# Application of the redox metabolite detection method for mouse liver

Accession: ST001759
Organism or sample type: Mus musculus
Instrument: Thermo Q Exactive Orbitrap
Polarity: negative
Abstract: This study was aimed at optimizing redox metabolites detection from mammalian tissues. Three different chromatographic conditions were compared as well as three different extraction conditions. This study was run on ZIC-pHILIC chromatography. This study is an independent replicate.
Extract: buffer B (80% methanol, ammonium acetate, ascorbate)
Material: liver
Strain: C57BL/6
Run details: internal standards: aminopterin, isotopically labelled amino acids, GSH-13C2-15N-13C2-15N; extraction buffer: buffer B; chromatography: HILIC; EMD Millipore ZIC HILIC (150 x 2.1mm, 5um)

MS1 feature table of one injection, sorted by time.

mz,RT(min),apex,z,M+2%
331.000,14.36,2.4e4,-,-
223.134,14.38,2.7e4,-,-
96.977,14.43,6.0e4,-,-
286.060,14.43,5.6e4,-,-
112.999,14.43,2.3e4,-,-
246.930,14.46,6.3e4,-,-
394.965,14.46,4.1e4,-,-
101.061,14.48,1.5e5,-,-
127.040,14.48,2.9e4,-,-
93.019,14.48,2.8e4,-,-
276.932,14.48,2.8e4,-,-
196.936,14.51,2.2e4,-,-
162.960,14.53,1.8e5,-,-
93.019,14.53,2.8e4,-,-
176.942,14.53,2.7e4,-,-
434.844,14.53,2.2e4,-,-
346.056,14.55,6.9e4,-,-
306.077,14.55,6.2e4,-,-
340.125,14.56,1.5e5,-,-
403.121,14.56,1.1e5,-,-
242.052,14.56,6.6e4,-,-
294.904,14.56,6.4e4,-,-
133.014,14.56,5.9e4,-,-
137.967,14.56,3.9e4,-,-
114.020,14.56,3.0e4,-,-
295.885,14.56,3.0e4,-,-
297.883,14.56,2.7e4,-,-
145.014,14.56,2.7e4,-,-
117.019,14.58,1.6e5,-,-
288.887,14.58,2.3e4,-,-
153.067,14.66,2.5e4,-,-
350.870,14.66,2.4e4,-,-
344.853,14.68,2.3e4,-,-
149.061,14.68,2.2e4,-,-
138.942,14.71,2.4e4,-,-
334.897,14.76,5.0e4,-,-
256.891,14.76,4.6e4,-,-
224.083,14.79,2.9e4,-,-
286.060,14.81,6.7e4,-,-
185.009,14.81,3.6e4,-,-
173.104,14.81,3.4e4,-,-
340.126,14.81,3.1e4,-,-
146.966,14.84,8.5e4,-,-
180.958,14.91,7.3e4,1,-
166.054,14.94,8.2e4,-,-
400.868,14.94,3.0e4,-,-
196.936,14.94,2.5e4,-,-
134.973,14.94,2.4e4,-,-
213.143,14.96,2.2e4,-,-
220.936,14.99,3.0e4,-,-
112.999,14.99,2.5e4,-,-
223.134,14.99,2.2e4,-,-
117.056,15.01,2.7e4,-,-
93.019,15.04,3.1e4,-,-
166.958,15.04,2.9e4,-,-
188.955,15.04,2.4e4,-,-
312.902,15.04,2.2e4,-,-
133.066,15.06,2.2e4,-,-
286.060,15.08,3.4e4,-,-
201.113,15.11,2.3e4,-,-
190.919,15.14,2.4e4,-,-
94.993,15.16,1.4e5,-,-
93.035,15.24,1.3e5,-,-
96.977,15.24,6.3e4,-,-
220.147,15.26,4.0e4,-,-
93.019,15.26,3.0e4,-,-
101.061,15.31,1.4e5,-,-
394.851,15.31,3.7e4,-,-
234.158,15.31,2.3e4,-,-
137.036,15.41,5.0e4,-,-
280.905,15.41,2.9e4,-,-
100.986,15.54,1.9e5,-,-
268.925,15.56,2.5e4,-,-
140.035,15.56,2.4e4,-,-
306.897,15.59,2.8e4,-,-
148.962,15.59,2.5e4,-,-
96.978,15.64,5.6e4,-,-
96.009,15.64,2.6e4,-,-
172.917,15.64,2.2e4,-,-
166.041,15.67,3.0e4,-,-
362.855,15.69,2.4e4,-,-
162.960,15.72,1.5e5,-,-
74.994,15.72,4.4e4,-,-
220.936,15.72,2.4e4,-,-
151.077,15.72,2.3e4,-,-
296.883,15.74,3.1e4,-,-
86.025,15.74,2.5e4,-,-
346.056,15.77,1.2e5,-,-
403.121,15.77,1.1e5,1,-
306.077,15.77,8.5e4,-,-
133.014,15.77,7.6e4,-,-
366.116,15.77,4.1e4,-,-
142.051,15.77,3.2e4,-,-
114.020,15.77,2.8e4,-,-
123.056,15.82,3.3e4,-,-
201.113,15.82,2.7e4,-,-
135.945,15.82,2.6e4,-,-
221.182,15.82,2.3e4,-,-
93.019,15.87,2.9e4,-,-
340.126,15.89,1.3e5,1,-
185.009,15.89,9.9e4,-,-
403.121,15.89,9.1e4,-,-
346.056,15.89,8.1e4,-,-
171.007,15.89,7.4e4,-,-
96.977,15.89,6.9e4,-,-
465.140,15.89,5.1e4,-,-
366.116,15.89,4.1e4,-,-
306.077,15.89,3.4e4,-,-
190.919,15.92,2.6e4,-,-
108.046,15.92,2.3e4,-,-
162.960,15.94,1.4e5,-,-
238.889,15.94,3.3e4,-,-
123.009,15.94,2.5e4,-,-
144.976,15.97,2.6e4,-,-
188.955,15.97,2.3e4,-,-
166.023,15.99,2.5e4,-,-
312.914,16.01,2.8e4,-,-
154.948,16.02,1.3e5,-,-
152.927,16.02,2.2e4,-,-
286.060,16.04,1.6e5,-,-
128.035,16.04,1.3e5,-,-
403.121,16.04,4.4e4,-,-
221.182,16.04,2.3e4,-,-
97.030,16.07,2.5e4,-,-
234.945,16.07,2.3e4,-,-
220.147,16.09,3.9e4,-,-
101.061,16.12,1.4e5,-,-
340.125,16.17,6.2e4,-,-
403.121,16.17,5.3e4,-,-
169.087,16.17,4.9e4,-,-
346.056,16.17,4.2e4,-,-
155.072,16.17,3.1e4,-,-
162.960,16.19,1.3e5,-,-
93.019,16.19,2.5e4,-,-
168.013,16.22,2.4e4,-,-
137.967,16.24,2.5e4,-,-
182.010,16.24,2.2e4,-,-
185.009,16.27,9.9e4,-,-
403.121,16.27,9.4e4,-,-
346.056,16.27,6.5e4,-,-
171.007,16.27,6.4e4,-,-
366.116,16.27,5.8e4,-,-
167.021,16.27,4.4e4,-,-
86.000,16.27,4.3e4,-,-
133.014,16.27,4.1e4,-,-
306.077,16.27,3.5e4,-,-
307.115,16.27,3.0e4,-,-
187.025,16.27,2.8e4,-,-
321.131,16.27,2.4e4,-,-
145.014,16.27,2.4e4,-,-
250.093,16.27,2.4e4,-,-
242.052,16.29,3.8e4,-,-
151.026,16.32,3.0e4,-,-
340.125,16.34,7.0e4,1,-
287.064,16.34,3.4e4,-,-
145.062,16.34,3.4e4,-,-
476.162,16.34,2.4e4,-,-
112.999,16.34,2.3e4,-,-
116.080,16.37,2.7e4,-,-
114.020,16.37,2.7e4,-,-
96.978,16.39,7.8e4,-,-
140.035,16.42,2.7e4,-,-
162.960,16.47,1.3e5,-,-
366.116,16.47,3.7e4,-,-
185.118,16.47,2.5e4,-,-
126.020,16.49,2.4e4,-,-
93.019,16.52,2.4e4,-,-
220.147,16.55,3.2e4,-,-
340.125,16.57,6.1e4,-,-
403.121,16.57,5.3e4,-,-
346.056,16.57,4.9e4,-,-
228.205,16.57,2.9e4,-,-
80.965,16.62,1.3e5,-,-
118.009,16.62,3.1e4,-,-
148.962,16.62,2.6e4,-,-
130.051,16.62,2.2e4,-,-
162.960,16.65,1.3e5,-,-
93.035,16.65,1.2e5,-,-
213.143,16.65,2.6e4,-,-
116.035,16.65,2.6e4,-,-
362.855,16.65,2.3e4,-,-
234.945,16.70,2.6e4,-,-
220.936,16.70,2.3e4,-,-
232.937,16.72,2.6e4,-,-
125.097,16.72,2.3e4,-,-
169.098,16.75,2.2e4,-,-
286.060,16.77,9.2e4,-,-
340.126,16.77,3.8e4,-,-
192.920,16.77,2.2e4,-,-
406.903,16.80,7.4e4,-,-
153.092,16.85,2.3e4,-,-
242.052,16.87,2.8e4,-,-
116.080,16.87,2.6e4,-,-
124.008,16.90,1.8e5,-,-
340.126,16.90,1.0e5,-,-
185.009,16.90,9.4e4,-,-
403.122,16.90,6.8e4,-,-
346.057,16.90,6.5e4,-,-
366.116,16.90,5.7e4,-,-
171.007,16.90,5.2e4,-,-
151.026,16.90,3.9e4,-,-
167.021,16.90,3.8e4,-,-
307.115,16.90,3.5e4,-,-
145.062,16.90,2.6e4,-,-
306.898,16.95,2.2e4,-,-
159.103,16.97,2.4e4,-,-
212.075,16.97,2.2e4,-,-
141.019,17.00,2.5e4,-,-
110.025,17.02,1.2e5,-,-
313.931,17.02,3.7e4,-,-
286.060,17.05,1.8e5,1,-
175.025,17.05,1.5e5,-,-
346.056,17.05,3.7e4,-,-
185.009,17.05,3.2e4,-,-
340.125,17.05,3.1e4,-,-
294.180,17.05,2.7e4,-,-
242.052,17.05,2.2e4,-,-
96.978,17.07,5.4e4,-,-
414.846,17.10,2.6e4,-,-
288.887,17.10,2.3e4,-,-
134.973,17.10,2.2e4,-,-
221.182,17.10,2.2e4,-,-
162.960,17.15,1.3e5,-,-
286.060,17.15,1.3e5,-,-
403.121,17.15,4.2e4,-,-
239.140,17.15,3.9e4,-,-
171.007,17.15,2.9e4,-,-
242.052,17.15,2.7e4,-,-
151.026,17.15,2.4e4,-,-
125.061,17.15,2.3e4,-,-
133.014,17.15,2.2e4,-,-
96.977,17.17,5.2e4,-,-
276.901,17.17,3.0e4,-,-
93.019,17.25,3.1e4,-,-
111.045,17.25,2.7e4,-,-
172.917,17.25,2.4e4,-,-
83.014,17.25,2.3e4,-,-
154.088,17.27,2.3e4,-,-
235.904,17.30,2.3e4,-,-
141.056,17.32,2.2e4,-,-
328.925,17.35,1.5e5,-,-
224.916,17.35,2.6e4,-,-
168.013,17.35,2.4e4,-,-
159.030,17.35,2.3e4,-,-
195.051,17.38,1.7e5,-,-
286.060,17.38,1.5e5,-,-
366.116,17.38,4.6e4,-,-
340.125,17.38,3.4e4,-,-
346.056,17.38,2.7e4,-,-
340.204,17.38,2.4e4,-,-
403.121,17.39,3.5e4,-,-
235.954,17.40,2.4e4,-,-
159.066,17.43,2.9e4,-,-
162.960,17.45,1.4e5,-,-
288.895,17.45,2.3e4,-,-
250.948,17.48,1.8e5,-,-
329.925,17.48,2.9e4,-,-
96.009,17.48,2.2e4,-,-
211.134,17.48,2.2e4,-,-
80.965,17.50,1.2e5,-,-
195.906,17.50,1.1e5,-,-
286.060,17.52,1.0e5,-,-
366.116,17.52,2.4e4,-,-
185.009,17.53,2.7e4,-,-
242.052,17.53,2.5e4,-,-
151.026,17.53,2.4e4,-,-
117.929,17.55,6.7e4,-,-
162.960,17.58,1.3e5,-,-
314.886,17.58,7.6e4,-,-
114.934,17.58,3.2e4,-,-
234.933,17.58,2.3e4,-,-
169.098,17.58,2.2e4,-,-
272.883,17.60,1.2e5,-,-
142.051,17.60,3.3e4,-,-
224.083,17.60,2.8e4,-,-
175.025,17.63,9.8e4,-,-
124.007,17.63,6.9e4,-,-
346.057,17.63,3.2e4,-,-
366.116,17.63,3.1e4,-,-
112.999,17.63,2.2e4,-,-
123.009,17.63,2.2e4,-,-
74.994,17.68,3.5e4,-,-
123.045,17.68,2.3e4,-,-
158.909,17.70,3.7e4,-,-
168.961,17.73,3.8e4,-,-
394.966,17.75,8.5e4,-,-
160.910,17.75,2.7e4,-,-
156.909,17.80,7.0e4,-,-
93.019,17.80,3.3e4,-,-
172.970,17.83,1.3e5,-,-
220.147,17.83,2.9e4,-,-
196.936,17.83,2.7e4,-,-
192.912,17.85,3.8e4,-,-
162.960,17.88,1.3e5,-,-
124.007,17.88,4.6e4,-,-
286.060,17.88,3.4e4,-,-
93.019,17.88,2.9e4,-,-
185.118,17.88,2.8e4,-,-
182.010,17.88,2.8e4,-,-
280.905,17.88,2.7e4,-,-
111.045,17.90,2.4e4,-,-
362.855,17.93,2.2e4,-,-
154.972,17.98,2.5e4,-,-
312.915,17.98,2.4e4,-,-
166.023,17.98,2.2e4,-,-
169.087,18.00,4.2e4,-,-
235.954,18.00,2.3e4,-,-
175.025,18.03,4.0e4,-,-
168.013,18.03,2.8e4,-,-
141.019,18.03,2.6e4,-,-
158.944,18.03,2.4e4,-,-
97.030,18.03,2.4e4,-,-
254.919,18.05,1.4e5,-,-
238.889,18.05,2.4e4,-,-
273.883,18.10,2.5e4,-,-
211.134,18.10,2.2e4,-,-
93.019,18.13,2.5e4,-,-
126.020,18.13,2.4e4,-,-
176.942,18.15,3.5e4,-,-
162.960,18.18,1.4e5,-,-
221.182,18.18,2.5e4,-,-
154.960,18.20,1.0e5,-,-
96.977,18.20,5.0e4,-,-
155.072,18.23,2.5e4,-,-
251.947,18.26,2.4e4,-,-
410.837,18.28,2.9e4,-,-
298.047,18.31,2.6e4,-,-
179.056,18.31,2.5e4,-,-
394.966,18.33,1.6e5,1,8
196.903,18.33,2.6e4,-,-
128.035,18.36,1.1e5,-,-
279.233,18.36,6.7e4,1,-
118.009,18.38,3.6e4,-,-
213.143,18.38,2.3e4,-,-
93.019,18.41,2.8e4,-,-
174.955,18.43,2.2e4,-,-
94.030,18.46,2.4e4,-,-
133.066,18.46,2.4e4,-,-
273.883,18.46,2.2e4,-,-
90.028,18.48,2.3e4,-,-
332.897,18.51,3.0e4,-,-
394.966,18.58,1.3e5,1,-
116.072,18.58,2.5e4,-,-
354.879,18.60,5.3e4,-,-
123.009,18.61,2.2e4,-,-
336.868,18.63,3.5e4,-,-
166.023,18.63,2.2e4,-,-
416.854,18.66,2.2e4,-,-
182.010,18.68,2.7e4,-,-
96.009,18.73,2.4e4,-,-
306.898,18.73,2.4e4,-,-
183.103,18.76,2.9e4,-,-
145.124,18.76,2.4e4,-,-
376.861,18.78,5.5e4,-,-
105.936,18.78,2.7e4,-,-
396.961,18.78,2.6e4,-,-
96.977,18.81,6.1e4,-,-
93.019,18.81,2.3e4,-,-
194.952,18.83,8.6e4,-,-
246.930,18.83,5.1e4,-,-
96.978,18.88,6.0e4,-,-
306.986,18.88,3.4e4,-,-
157.051,18.88,2.3e4,-,-
257.981,18.88,2.3e4,-,-
93.019,18.91,3.2e4,-,-
138.942,18.91,2.3e4,-,-
135.030,18.98,1.7e5,-,-
175.025,18.98,8.0e4,-,-
124.007,18.98,3.2e4,-,-
257.982,18.98,3.1e4,-,-
276.901,18.98,2.8e4,-,-
221.182,18.98,2.4e4,-,-
306.985,19.00,3.0e4,-,-
416.947,19.00,2.4e4,-,-
294.912,19.03,6.0e4,-,-
96.978,19.03,5.8e4,-,-
97.030,19.03,2.2e4,-,-
234.945,19.06,5.1e4,-,-
125.061,19.11,2.2e4,-,-
195.051,19.14,2.9e4,-,-
146.966,19.16,9.8e4,-,-
316.894,19.16,4.4e4,-,-
482.825,19.19,2.6e4,-,-
255.901,19.19,2.4e4,-,-
288.887,19.21,2.8e4,-,-
262.908,19.24,1.2e5,-,-
355.879,19.24,3.2e4,-,-
194.082,19.24,2.8e4,-,-
328.879,19.26,1.2e5,-,-
117.056,19.26,2.7e4,-,-
116.035,19.26,2.4e4,-,-
179.056,19.26,2.4e4,-,-
300.917,19.28,2.9e4,-,-
394.852,19.29,7.2e4,-,-
96.978,19.31,5.1e4,-,-
352.894,19.31,3.3e4,-,-
240.950,19.31,3.3e4,-,-
408.860,19.31,2.7e4,-,-
382.866,19.33,3.4e4,-,-
514.824,19.34,2.5e4,-,-
